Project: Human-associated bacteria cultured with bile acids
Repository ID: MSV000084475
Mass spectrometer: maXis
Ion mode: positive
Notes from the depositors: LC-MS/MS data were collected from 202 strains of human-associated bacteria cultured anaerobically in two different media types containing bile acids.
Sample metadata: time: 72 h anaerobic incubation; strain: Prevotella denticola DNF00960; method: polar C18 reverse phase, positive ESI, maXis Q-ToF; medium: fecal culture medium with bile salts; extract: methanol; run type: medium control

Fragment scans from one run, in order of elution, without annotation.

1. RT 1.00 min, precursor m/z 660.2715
Mass int
246.1333 100
218.1402 30
152.0565 21
264.1395 19
247.1390 18
378.1742 12
115.0397 12
510.2144 11
210.1141 9
97.0276 9
464.2068 9
228.1240 8
133.0496 7
85.0303 7

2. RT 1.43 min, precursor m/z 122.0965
Mass int
105.0697 100
103.0535 74
77.0389 57
79.0539 35
106.0728 15
78.9846 15
95.0473 11
99.9478 9
80.0564 8
102.9345 8
93.0710 8
105.0445 8
79.9827 7
104.0570 7

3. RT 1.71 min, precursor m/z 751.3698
Mass int
751.3712 100
155.0809 32
451.1958 26
301.1835 25
283.1732 14
368.1024 14
747.9827 13
120.0948 12
598.7174 12
614.4362 12
473.0868 11
709.9287 11
493.8680 11
267.1079 10

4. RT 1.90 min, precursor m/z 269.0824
Mass int
211.1444 100
183.1500 23
253.1691 11
212.1486 11
141.1030 8
98.0614 5
84.0838 4
184.1483 3
165.0550 3
167.0365 3
267.1157 3

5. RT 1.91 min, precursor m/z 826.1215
Mass int
622.0321 100
188.0710 38
623.0344 15
205.0970 13
540.0179 6
132.0807 5
624.0306 5
497.6970 5
506.3723 5
716.1212 4
592.1449 4
157.0985 4
147.0614 4
248.9850 4

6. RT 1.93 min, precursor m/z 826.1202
Mass int
622.0285 100
188.0706 26
205.0968 18
623.0378 17

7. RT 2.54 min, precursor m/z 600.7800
Mass int
173.0923 100
171.0774 28
541.2282 21
460.2563 17
286.1401 15
542.2289 15
86.0971 14
284.1607 12
188.1065 12
488.2509 11
513.2342 11
371.1545 9
120.0819 9
177.1002 8

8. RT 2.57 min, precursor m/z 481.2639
Mass int
481.2615 100
116.0697 9
137.0585 9
159.0911 7
120.0829 7
84.0439 6
136.0724 5
215.1202 5
261.1223 5
478.1831 5
279.1747 5
183.0759 5
258.1545 5
129.1025 5

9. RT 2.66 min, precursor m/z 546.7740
Mass int
188.0707 100
205.0980 34
129.1023 23
159.0908 18
189.0762 16
183.1484 15
415.2340 14
318.1830 9
146.0598 8
84.0798 8
211.1442 8
529.2629 7
104.0523 6
388.1857 6

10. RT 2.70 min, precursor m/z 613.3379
Mass int
613.3351 100
120.0815 87
219.1470 64
86.0984 30
217.1341 29
169.0943 23
141.0666 19
185.0877 19
211.1436 18
247.1384 17
329.1618 16
355.1636 16
484.2565 15
457.8911 14

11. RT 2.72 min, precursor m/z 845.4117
Mass int
845.4105 100
415.2324 42
183.1486 42
211.1448 29
416.2390 8
318.1779 8
355.1975 7
743.8640 7
188.0710 6
744.3654 6
743.3710 6
729.8765 5
205.0993 5
687.3271 5

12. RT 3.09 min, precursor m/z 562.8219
Mass int
171.1496 100
199.1042 94
227.1069 71
247.1287 69
199.1412 58
197.1301 54
454.2377 53
136.0760 49
471.9643 49
486.2799 47
443.6993 45
555.3259 44
556.3230 43
167.1160 42

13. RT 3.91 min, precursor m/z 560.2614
Mass int
560.2650 100
558.2497 7
456.9105 5
426.9317 5
143.1205 5
392.8943 4
432.9748 4
273.9698 4
540.2112 3
458.9712 3
468.9932 3
145.0470 3
309.1826 3
439.0725 3

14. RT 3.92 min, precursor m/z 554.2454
Mass int
554.2456 100
536.2400 17
175.1179 3
500.2192 3
537.2389 3
90.9762 3
536.8780 2
518.2226 2
157.1354 2
365.2321 2
213.9379 2
226.0760 2
198.9387 2
213.1113 2

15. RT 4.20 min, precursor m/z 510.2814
Mass int
510.2836 100
474.2566 13
354.8939 5
456.2593 5
327.2761 4
160.9236 4
183.8918 4
376.1031 4
438.0562 4
454.2476 4
135.1201 4
408.2348 4
465.1339 4
493.2587 4

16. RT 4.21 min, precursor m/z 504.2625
Mass int
504.2642 100
486.2495 19
395.1996 12
192.8860 11
468.2514 11
460.2788 11
442.2625 9
336.8250 9
95.8545 8
210.1450 7
450.2302 6
323.9822 6
331.2194 6
336.0485 6

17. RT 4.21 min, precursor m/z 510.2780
Mass int
510.2816 100
119.0199 12
456.2402 9
398.8233 9
335.6587 8
330.9876 6
358.8209 6
403.0911 6
261.0090 6
173.0187 6
237.1281 6
504.1236 6
409.4137 6
505.2665 6

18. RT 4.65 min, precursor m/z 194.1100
Mass int
135.0443 100
107.0490 31
163.0038 9
134.9306 8
103.0339 7
136.0443 7
136.1009 7
130.0713 7
122.0216 6
128.0175 6
154.9987 5

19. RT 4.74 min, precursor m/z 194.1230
Mass int
135.0436 100
107.0492 79
133.0644 7
179.0549 7
100.0738 6
136.0479 6
157.0191 5
140.0703 5
131.9469 5
99.9898 4
114.9159 4
109.0106 3

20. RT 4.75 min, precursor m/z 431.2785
Mass int
431.2743 100
146.9918 11
371.1229 8
291.9988 7
205.0867 7
248.8814 7
251.1072 7
267.9137 7
276.8885 7
300.0051 7
265.0194 6
312.9061 6
192.1099 6
202.0381 5

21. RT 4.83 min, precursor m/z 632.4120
Mass int
355.2623 100
356.2668 28
465.2513 27
373.2736 21
447.2416 20
431.2773 20
466.2552 8
374.2782 8
448.2441 5
428.2697 5
357.2671 5
432.2775 4
483.2609 4
245.1549 3

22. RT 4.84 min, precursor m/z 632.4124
Mass int
355.2630 100
356.2661 33
465.2517 31
431.2772 22
447.2401 22
373.2733 22
466.2564 7
483.2620 6
357.2693 6
374.2771 6
448.2440 4
432.2794 4
429.2285 3
410.2635 3

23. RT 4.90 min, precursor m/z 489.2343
Mass int
447.2390 100
465.2493 83
431.2743 44
411.2185 38
80.9477 33
453.2536 32
432.2781 27
429.2276 27
430.2381 20
483.2639 16
225.1713 15
435.2343 13
213.1617 12
489.2352 11

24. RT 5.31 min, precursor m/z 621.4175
Mass int
540.0044 100
558.0192 35
477.9903 34
455.9862 26
475.9942 24
393.9709 18
415.9733 16
541.0110 10
413.9727 9
351.9552 8
478.9951 8
125.9938 7
331.9533 6
411.9877 6

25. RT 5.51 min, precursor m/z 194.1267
Mass int
107.0486 100
135.0447 73
154.9250 12
136.0478 11
80.0115 9
160.0237 9
137.0092 9
121.0991 8
132.9490 8
121.0295 8
95.0490 7
147.0562 7
150.0533 7
158.0207 7

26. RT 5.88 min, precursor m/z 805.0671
Mass int
415.2815 100
416.2849 21
433.2927 17
434.2961 4
357.2792 3
608.4189 3

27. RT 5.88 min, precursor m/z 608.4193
Mass int
357.2789 100
358.2816 27
449.2605 16
467.2643 15
431.2448 11
412.2721 7
450.2650 6
339.2683 5
432.2510 5
468.2737 4
261.1877 4
608.4154 4
161.1341 3
394.2593 3

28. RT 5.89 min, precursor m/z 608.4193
Mass int
357.2795 100
358.2831 33
449.2574 25
431.2473 15
467.2693 13
450.2632 8
359.2836 7
412.2751 5
321.2584 4
275.2029 4
339.2695 4
403.2634 3
247.1678 3

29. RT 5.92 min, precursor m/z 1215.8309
Mass int
823.5388 100
824.5427 51
829.5570 31
437.2630 20
825.5477 12
830.5629 7
826.5522 3

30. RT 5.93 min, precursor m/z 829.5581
Mass int
437.2646 100
437.1928 33
829.5527 30
415.2838 17
438.2662 16
438.1995 12
433.2866 6
416.2892 6
455.2802 5
825.5482 3

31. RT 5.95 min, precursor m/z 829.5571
Mass int
437.2635 100
437.1947 26
438.2679 25
415.2849 9
829.5629 7
438.2011 5
184.0727 3
439.2753 3

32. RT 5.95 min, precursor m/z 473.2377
Mass int
415.2792 100
431.2541 29
437.2657 26
80.9511 22
449.2608 21
416.2844 18
467.2603 16
359.6779 12
140.0642 11
413.2281 11
440.2318 10
110.9774 9
387.2896 9
460.7542 9

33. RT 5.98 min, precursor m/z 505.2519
Mass int
437.2664 100
438.2654 51
449.2579 34
431.2442 19
413.1962 15
413.2367 15
335.6756 12
238.8809 12
377.2433 11
77.0440 10
399.1247 10
404.7330 9
420.9279 9
250.9199 9

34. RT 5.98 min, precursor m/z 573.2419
Mass int
437.2613 100
438.2726 21
573.2420 15
505.2514 13
449.5438 9
424.9847 8
539.2438 8
182.9635 8
160.8395 7
378.8605 7
506.2614 6
442.2409 6
449.2514 6
130.0343 6

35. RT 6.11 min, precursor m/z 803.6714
Mass int
184.0735 100
200.9515 12
330.9118 12
437.1848 11
262.9223 10
710.0792 9
394.9035 9
736.9691 9
272.1599 7
541.2537 7
336.9366 7
338.9533 7
90.9758 7
161.0229 7

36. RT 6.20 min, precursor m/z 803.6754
Mass int
184.0749 100
200.9507 23
158.9617 14
124.9994 11
336.9211 11
803.6701 10
684.7928 9
604.8440 9
166.0648 9
464.2527 8
556.8500 7
264.2682 7
349.1877 7
493.8148 7

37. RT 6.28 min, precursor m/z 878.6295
Mass int
264.2685 100
536.5072 57
518.4959 49
200.9500 32
519.4973 32
336.9315 29
226.9506 22
252.2665 17
636.9083 13
506.4890 13
95.0909 12
271.0801 12
537.4915 11
466.8031 11

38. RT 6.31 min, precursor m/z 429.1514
Mass int
90.9770 100
158.9673 54
312.3065 16
160.0782 14
185.1579 13
198.9664 11
427.2039 11
317.1460 10
427.2794 9
311.3010 9
130.0979 9
310.3206 9
371.1580 8
398.3299 8

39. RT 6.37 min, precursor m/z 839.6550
Mass int
226.9544 100
656.6011 58
184.0738 53
780.5932 43
200.9521 33
362.9273 31
781.5938 29
657.5953 28
204.0883 25
839.6562 20
654.6011 19
778.6153 19
128.9541 18
430.9130 17

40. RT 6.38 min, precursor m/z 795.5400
Mass int
795.5478 100
320.8626 29
184.0761 20
310.9246 19
612.5663 14
294.9375 12
617.7714 12
135.0068 12
483.1536 11
226.9453 10
544.5060 10
589.1733 10
679.9828 10
655.6132 9

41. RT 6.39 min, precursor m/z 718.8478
Mass int
184.0743 100
378.9152 41
310.9295 36
226.9508 34
90.9780 25
289.1715 22
514.9037 12
515.1913 12
525.2706 12
445.1786 11
310.3054 11
311.9284 10
377.2379 10
418.1504 10

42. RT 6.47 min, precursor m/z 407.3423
Mass int
407.3416 100
405.2597 11
184.0692 11
158.9725 8
161.1383 8
405.1904 8
206.1554 8
155.0005 6
374.3198 6
133.0627 6
182.0811 6
319.2252 6
124.9986 6
158.9490 5

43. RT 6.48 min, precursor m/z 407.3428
Mass int
407.3417 100
184.0718 9
97.1012 7
128.9560 6
184.8850 6
265.1183 6
99.1186 5
182.0842 4
405.2578 4
192.9857 4
405.4153 4
83.0854 4
335.1688 4
171.0595 4

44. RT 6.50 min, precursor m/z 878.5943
Mass int
264.2696 100
536.5064 64
518.4969 60
252.2712 29
265.2728 27
506.4973 26
200.9520 23
537.5081 18
519.5044 18
282.2761 14
211.2045 14
255.2504 12
158.9618 12
507.4911 10

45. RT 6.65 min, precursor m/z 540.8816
Mass int
200.9523 100
264.2674 36
256.2636 29
311.2930 22
336.9197 15
538.5418 15
226.8719 15
538.4111 11
128.9551 9
130.1585 8
476.3582 8
254.0610 8
355.0711 8
394.3390 7

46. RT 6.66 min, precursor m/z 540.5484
Mass int
200.9520 100
540.5480 55
264.2701 21
311.2924 15
336.9214 12
256.2637 11
226.9562 9
252.8735 8
537.4099 8
137.1106 7
537.5152 7
283.2806 6
172.0971 5
224.0620 5

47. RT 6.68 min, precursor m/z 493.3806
Mass int
405.3254 100
433.3205 48
451.3290 38
493.3831 23
406.3350 23
90.9755 15
184.8907 12
391.7964 11
83.0628 10
129.0354 10
394.1711 10
226.9522 9
263.2003 9
267.1156 9

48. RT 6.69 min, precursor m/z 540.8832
Mass int
200.9528 100
264.2674 29
256.2628 28
90.9809 25
311.2881 17
252.2703 15
294.8674 12
226.9512 11
283.2712 10
158.9630 10
538.2500 9
275.2776 9
496.3289 8
282.2843 8

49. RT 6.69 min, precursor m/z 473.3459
Mass int
473.3442 100
200.9510 83
184.8886 15
149.1348 13
287.1299 12
90.9780 11
226.9515 9
375.1030 9
333.1976 8
438.3425 8
387.3335 8
187.1091 7
226.8768 6
280.2611 6

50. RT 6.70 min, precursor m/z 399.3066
Mass int
399.3073 100
184.0720 23
135.1216 9
252.8790 7
144.0850 7
397.2325 6
357.1458 6
128.9524 5
265.2724 4
263.2667 4
397.2031 4
369.3900 4

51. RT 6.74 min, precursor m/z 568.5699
Mass int
226.9519 100
158.9632 68
568.5652 63
566.5654 51
90.9770 50
282.2826 32
310.3106 28
300.2906 28
240.2681 24
284.3002 20
256.2644 19
565.3719 15
207.0975 14
421.8342 14

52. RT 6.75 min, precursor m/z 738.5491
Mass int
738.5513 100
184.0742 62
128.9538 15
438.2116 13
90.9777 13
86.0973 12
200.9491 12
226.9480 11
575.5112 11
221.1379 10
691.5048 10
716.4529 9
169.1967 9
431.2609 9

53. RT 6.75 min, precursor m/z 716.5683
Mass int
264.2679 100
184.0723 56
265.2691 27
518.4886 22
174.9518 18
200.9525 17
310.9311 17
378.9142 16
226.9519 15
578.5112 15
282.2766 14
272.2646 14
252.2702 14
343.2260 14

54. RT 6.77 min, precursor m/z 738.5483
Mass int
738.5504 100
184.0736 5
484.3285 3
226.9497 2
558.4885 2
200.9494 2
158.9601 2
336.9314 1
265.2849 1
691.5291 1
437.2667 1
185.0717 1
673.5119 1
98.9839 1

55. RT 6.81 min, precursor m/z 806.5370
Mass int
184.0727 100
738.5522 77
739.5526 27
740.5589 10
185.0756 9
90.9770 5
226.9475 4
626.5831 4
803.6557 4
125.0010 4
741.5589 4

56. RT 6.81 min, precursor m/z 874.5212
Mass int
738.5503 100
739.5490 49
226.9513 24
740.5589 11
738.4695 7
518.4911 5
200.9516 4
539.1653 4
871.6816 4
430.9257 4
538.5387 3
353.0207 3
536.8851 3
419.0171 3

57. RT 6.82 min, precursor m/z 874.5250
Mass int
738.5471 100
739.5511 49
740.5595 19
226.9480 12
200.9548 7
368.8993 6
750.5789 5
744.5479 5
362.9174 5
158.9643 5
264.2703 4
265.2437 4
336.9232 4
859.7075 4

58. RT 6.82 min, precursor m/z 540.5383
Mass int
200.9522 100
540.5405 94
264.2680 44
284.2935 19
336.9258 16
283.2632 14
256.2610 12
265.2746 10
311.2873 9
282.2753 8
538.3911 8
538.5092 6
312.2972 4
537.5829 4

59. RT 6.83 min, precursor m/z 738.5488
Mass int
738.5499 100
484.3227 1
576.4935 1
184.0743 1
735.4880 1
558.4797 1

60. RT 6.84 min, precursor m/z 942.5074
Mass int
738.5504 100
739.5552 44
336.9329 11
740.5844 10
760.5457 8
761.5167 7
200.9508 6
634.2575 6
462.8900 5
472.9016 5
542.7578 5
575.1997 4
938.7479 4
158.9681 4

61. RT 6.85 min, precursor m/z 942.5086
Mass int
738.5485 100
739.5533 51
740.5527 16
760.5339 14
226.9509 12
336.9282 10
200.9537 10
761.5405 8
394.8918 6
750.5723 6
809.6562 5
922.9889 5
158.9633 5
599.3544 5

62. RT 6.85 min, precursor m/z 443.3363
Mass int
443.3311 100
83.0623 14
170.9925 9
123.1166 8
426.4214 7
128.9546 7
240.9693 7
395.3837 7
373.2572 7
441.5215 7
202.0798 6
405.2610 6
258.2437 6
374.3026 5

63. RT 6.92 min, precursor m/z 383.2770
Mass int
383.2790 100
116.0547 10
325.1676 7
312.9520 6
315.1925 6
188.8382 5
207.0937 5
282.2093 5
303.1940 5
201.1224 5
261.1309 5
83.0606 5
212.1595 5
381.2124 5

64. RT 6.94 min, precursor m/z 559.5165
Mass int
559.5190 100
556.5845 37
557.5894 17
226.9519 10
216.9278 7
200.9531 6
288.1580 6
311.2861 6
357.1527 5
524.3529 5
554.4821 5
283.2627 5
415.2469 4
156.0627 4

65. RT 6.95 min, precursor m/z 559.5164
Mass int
559.5186 100
557.5869 21
556.5851 18
90.9769 7
158.9614 6
226.9490 6
216.9226 6
357.1963 5
302.2107 3
357.1511 3
337.8544 3
516.1901 3
311.2940 3
557.3491 3

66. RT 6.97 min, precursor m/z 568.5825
Mass int
568.5805 100
226.9507 51
158.9657 39
90.9759 20
284.2924 12
565.6104 10
566.5681 9
566.6226 8
282.2782 7
311.2853 6
226.8722 6
200.9493 5
300.2877 4
294.8602 4

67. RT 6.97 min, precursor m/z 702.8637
Mass int
226.9510 100
158.9634 24
184.0736 21
264.2648 6
265.2718 6
294.8650 6
362.9227 6
699.5254 5
90.9769 3
252.2770 3
227.9566 3
499.3676 3
430.9132 3

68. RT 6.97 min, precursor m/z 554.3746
Mass int
551.6338 100
264.2699 47
313.1796 44
552.6312 44
226.9533 43
83.0594 31
552.5397 29
200.9569 27
357.1393 24
311.2935 23
312.3006 23
284.2638 21
488.3857 21
551.5579 18

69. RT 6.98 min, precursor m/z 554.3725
Mass int
551.6353 100
554.3719 57
311.2965 50
283.2571 37
226.9511 35
216.9265 34
264.2726 25
158.9633 23
312.2939 19
534.5316 17
552.6473 17
552.3597 17
313.1803 16
306.9203 15

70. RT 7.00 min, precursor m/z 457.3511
Mass int
457.3477 100
455.3016 11
184.8868 11
455.5070 11
283.1371 8
455.2522 6
254.9832 6
437.2170 6
84.0643 6
182.9625 5
166.1206 5
189.0150 4
454.3593 4
121.1020 4

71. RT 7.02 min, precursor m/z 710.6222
Mass int
710.6240 100
200.9518 15
264.2617 7
121.0625 7
576.4941 7
336.9297 5
252.8785 4
437.1922 4
252.2781 4
250.1480 3
407.3186 3
316.3051 3
707.4928 3
380.1805 3
